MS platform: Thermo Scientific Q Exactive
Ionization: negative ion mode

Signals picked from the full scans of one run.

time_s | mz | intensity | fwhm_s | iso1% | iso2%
160 | 95.050 | 9.1e5 | 8 | - | -
160 | 225.062 | 3.0e7 | 4 | - | -
160 | 243.124 | 7.0e6 | 12 | 16 | -
160 | 387.166 | 4.5e6 | 12 | - | -
160 | 271.155 | 3.4e6 | 9 | - | -
160 | 185.045 | 3.4e6 | 8 | - | -
160 | 226.061 | 2.5e6 | 5 | - | -
160 | 227.059 | 2.0e6 | 4 | - | -
160 | 245.067 | 1.9e6 | 45 | - | -
160 | 491.358 | 1.8e6 | 5 | - | -
160 | 374.191 | 1.7e6 | 9 | - | -
160 | 419.193 | 1.3e6 | 14 | - | -
160 | 195.066 | 1.2e6 | 6 | - | -
160 | 418.217 | 1.2e6 | 9 | - | -
160 | 417.602 | 1.2e6 | 5 | - | -
160 | 253.108 | 3.7e6 | 8 | - | -
160 | 447.223 | 1.8e6 | 9 | - | -
160 | 401.146 | 1.2e6 | 14 | - | -
160 | 378.141 | 1.0e6 | 5 | - | -
160 | 135.045 | 9.1e5 | 8 | - | -
161 | 273.054 | 9.6e5 | 4 | - | -
161 | 99.045 | 6.0e6 | 13 | - | -
161 | 169.087 | 2.7e6 | 19 | - | -
161 | 211.098 | 2.4e6 | 12 | - | -
161 | 139.076 | 2.4e6 | 10 | - | -
161 | 349.151 | 2.0e6 | 4 | - | -
161 | 111.045 | 1.7e6 | 22 | - | -
161 | 226.066 | 1.2e6 | 4 | - | -
161 | 123.082 | 9.0e5 | 10 | - | -
161 | 373.187 | 8.5e6 | 9 | - | -
161 | 185.118 | 7.4e6 | 5 | 13 | -
161 | 245.103 | 7.2e6 | 39 | 14 | -
161 | 241.039 | 5.6e6 | 4 | - | -
161 | 463.328 | 5.0e6 | 4 | 25 | -
161 | 227.093 | 4.9e6 | 44 | 13 | -
161 | 227.129 | 4.5e6 | 8 | - | -
161 | 113.061 | 3.5e6 | 14 | - | -
161 | 301.166 | 3.4e6 | 11 | - | -
161 | 431.193 | 3.2e6 | 9 | - | -
161 | 169.051 | 2.6e6 | 45 | - | -
161 | 149.009 | 2.5e6 | 5 | - | -
161 | 269.140 | 2.2e6 | 16 | - | -
161 | 125.061 | 2.2e6 | 44 | - | -
161 | 363.166 | 1.9e6 | 10 | - | -
161 | 183.066 | 1.7e6 | 40 | - | -
161 | 301.060 | 1.6e6 | 4 | - | -
161 | 391.162 | 1.5e6 | 5 | - | -
161 | 389.147 | 1.4e6 | 7 | - | -
161 | 141.092 | 1.3e6 | 9 | - | -
161 | 151.040 | 1.1e6 | 5 | - | -
161 | 240.096 | 1.1e6 | 6 | - | -
161 | 377.004 | 9.8e5 | 6 | - | -
161 | 461.276 | 9.3e5 | 8 | - | -
161 | 362.190 | 9.2e5 | 6 | - | -
162 | 257.140 | 7.4e6 | 12 | 14 | -
162 | 157.051 | 7.3e6 | 44 | 10 | -
162 | 327.145 | 4.4e6 | 14 | 21 | -
162 | 313.166 | 4.0e6 | 15 | 20 | -
162 | 361.151 | 3.5e6 | 6 | - | -
162 | 347.208 | 1.5e6 | 8 | - | -
162 | 503.251 | 1.3e6 | 12 | - | -
162 | 361.224 | 9.7e5 | 11 | - | -
162 | 87.009 | 3.6e6 | 18 | - | -
162 | 239.093 | 7.5e6 | 8 | - | -
162 | 185.082 | 7.0e6 | 7 | 12 | -
162 | 213.113 | 3.3e6 | 10 | - | -
162 | 347.171 | 3.0e6 | 14 | - | -
162 | 317.037 | 1.1e6 | 4 | - | -
162 | 363.121 | 9.2e5 | 3 | - | -
162 | 333.192 | 9.2e5 | 7 | - | -
162 | 299.027 | 1.7e7 | 4 | - | -
162 | 241.108 | 9.1e6 | 8 | 13 | -
162 | 319.140 | 5.8e6 | 5 | 17 | -
162 | 329.161 | 5.6e6 | 13 | 19 | -
162 | 225.008 | 3.7e6 | 6 | - | -
162 | 303.145 | 3.5e6 | 11 | 19 | -
162 | 255.124 | 3.3e6 | 18 | - | -
162 | 300.026 | 3.1e6 | 5 | - | -
162 | 375.203 | 2.4e6 | 9 | - | -
162 | 359.208 | 2.2e6 | 14 | - | -
162 | 301.023 | 2.2e6 | 4 | - | -
162 | 303.182 | 2.0e6 | 9 | - | -
162 | 377.182 | 1.9e6 | 6 | - | -
162 | 115.040 | 1.9e6 | 46 | - | -
162 | 351.122 | 1.6e6 | 4 | - | -
162 | 172.106 | 1.5e6 | 9 | - | -
162 | 137.061 | 1.4e6 | 13 | - | -
162 | 403.161 | 1.3e6 | 18 | - | -
162 | 307.140 | 1.1e6 | 4 | - | -
162 | 337.106 | 1.0e6 | 6 | - | -
162 | 113.024 | 1.0e6 | 11 | - | -
162 | 379.117 | 9.7e5 | 5 | - | -
163 | 331.140 | 1.6e7 | 5 | 18 | -
163 | 155.071 | 4.1e6 | 11 | - | -
163 | 333.156 | 3.9e6 | 5 | 16 | -
163 | 171.066 | 2.8e6 | 41 | - | -
163 | 321.156 | 2.6e6 | 4 | - | -
163 | 199.061 | 2.3e6 | 44 | - | -
163 | 195.103 | 1.8e6 | 9 | - | -
163 | 247.119 | 1.6e6 | 35 | - | -
163 | 183.103 | 1.4e6 | 14 | - | -
163 | 272.122 | 1.4e6 | 8 | - | -
163 | 141.056 | 1.3e6 | 46 | - | -
163 | 139.040 | 1.2e6 | 12 | - | -
163 | 375.024 | 1.0e6 | 7 | - | -
163 | 187.134 | 9.6e5 | 6 | - | -
163 | 293.080 | 1.3e6 | 5 | - | -
163 | 433.244 | 1.0e6 | 8 | - | -
164 | 171.103 | 1.3e7 | 33 | - | -
164 | 271.119 | 1.0e7 | 7 | - | -
164 | 199.098 | 6.4e6 | 34 | - | -
164 | 317.161 | 5.8e6 | 6 | 18 | -
164 | 301.202 | 5.3e6 | 5 | 17 | -
164 | 299.223 | 5.1e6 | 4 | 19 | -
164 | 315.218 | 4.1e6 | 5 | 18 | -
164 | 305.161 | 3.1e6 | 5 | - | -
164 | 217.072 | 2.6e6 | 30 | - | -
164 | 307.096 | 2.3e6 | 4 | - | -
164 | 289.166 | 2.0e6 | 8 | - | -
164 | 353.014 | 1.8e6 | 4 | - | -
164 | 317.197 | 1.7e6 | 6 | - | -
164 | 245.139 | 1.6e6 | 12 | - | -
164 | 301.006 | 1.4e6 | 8 | - | -
164 | 391.198 | 1.1e6 | 7 | - | -
164 | 389.219 | 9.1e5 | 4 | - | -
164 | 285.207 | 1.0e7 | 5 | 18 | -
164 | 317.124 | 3.6e6 | 18 | - | -
164 | 261.098 | 3.3e6 | 10 | - | -
164 | 275.114 | 3.0e6 | 33 | - | -
164 | 243.087 | 3.0e6 | 41 | 13 | -
164 | 271.192 | 2.9e6 | 5 | 18 | -
164 | 127.076 | 2.9e6 | 40 | - | -
164 | 261.134 | 2.7e6 | 8 | - | -
164 | 319.176 | 1.4e6 | 6 | - | -
164 | 389.052 | 1.0e6 | 6 | - | -
164 | 273.171 | 3.3e6 | 6 | 14 | -
164 | 365.137 | 1.4e6 | 6 | - | -
164 | 363.203 | 1.2e6 | 13 | - | -
165 | 201.077 | 1.2e7 | 32 | 10 | -
165 | 155.108 | 1.6e6 | 33 | - | -
165 | 159.066 | 5.7e6 | 42 | 9 | -
165 | 347.135 | 1.2e6 | 18 | - | -
165 | 243.160 | 6.0e6 | 6 | - | -
165 | 257.176 | 5.2e6 | 5 | 15 | -
165 | 97.066 | 4.5e6 | 44 | - | -
165 | 259.155 | 4.4e6 | 7 | 15 | -
165 | 287.114 | 4.1e6 | 45 | - | -
165 | 201.113 | 2.4e6 | 29 | - | -
165 | 157.087 | 1.6e6 | 38 | - | -
165 | 215.129 | 1.4e6 | 26 | - | -
166 | 127.040 | 7.1e6 | 40 | - | -
166 | 134.895 | 2.5e6 | 11 | - | -
166 | 275.150 | 1.3e6 | 34 | - | -
166 | 195.030 | 1.3e6 | 10 | - | -
166 | 219.087 | 1.4e6 | 40 | - | -
166 | 117.056 | 2.2e6 | 38 | - | -
166 | 101.024 | 1.6e6 | 42 | - | -
166 | 231.124 | 1.3e6 | 29 | - | -
166 | 323.091 | 1.2e6 | 10 | - | -
167 | 129.056 | 7.5e6 | 39 | - | -
167 | 99.006 | 1.3e6 | 25 | - | -
167 | 171.030 | 1.2e6 | 17 | - | -
167 | 83.050 | 1.1e6 | 40 | - | -
167 | 103.040 | 1.3e6 | 27 | - | -
167 | 247.082 | 9.2e5 | 40 | - | -
168 | 143.071 | 7.1e6 | 41 | 8 | -
168 | 143.035 | 1.5e6 | 40 | - | -
168 | 217.108 | 2.3e6 | 40 | 13 | -
169 | 231.087 | 6.8e6 | 45 | - | -
169 | 145.051 | 6.2e6 | 19 | - | -
169 | 159.030 | 1.1e6 | 38 | - | -
169 | 203.093 | 1.0e6 | 44 | - | -
169 | 173.045 | 2.1e7 | 37 | 8 | -
169 | 141.017 | 1.4e7 | 54 | 5 | -
169 | 187.061 | 2.8e6 | 42 | - | -
169 | 89.024 | 2.4e6 | 50 | - | -
170 | 96.970 | 1.6e6 | 15 | - | -
170 | 85.029 | 1.3e6 | 31 | - | -
172 | 129.019 | 7.1e6 | 17 | 6 | -
172 | 203.056 | 1.5e6 | 40 | - | -
174 | 179.038 | 1.1e6 | 43 | - | -
175 | 86.000 | 1.5e6 | 61 | - | -
177 | 119.017 | 1.4e6 | 55 | - | -
178 | 187.098 | 1.9e6 | 42 | - | -
180 | 259.119 | 5.7e6 | 46 | - | -
180 | 233.103 | 9.2e5 | 41 | - | -
182 | 145.087 | 1.8e6 | 29 | - | -
184 | 173.082 | 1.1e6 | 41 | - | -
184 | 215.093 | 2.0e7 | 39 | 12 | 1
184 | 213.077 | 4.3e6 | 44 | - | -
185 | 131.071 | 1.1e6 | 47 | - | -
191 | 277.129 | 9.6e5 | 44 | - | -
225 | 119.947 | 9.3e5 | 40 | - | -
230 | 146.966 | 5.3e6 | 24 | - | -
233 | 98.949 | 2.5e6 | 2 | - | -
234 | 311.169 | 2.7e6 | 16 | 18 | -
234 | 339.200 | 1.5e6 | 16 | - | -
234 | 297.153 | 1.4e6 | 16 | 17 | -
234 | 325.184 | 2.2e6 | 16 | 21 | -
234 | 265.148 | 1.0e6 | 16 | 14 | -
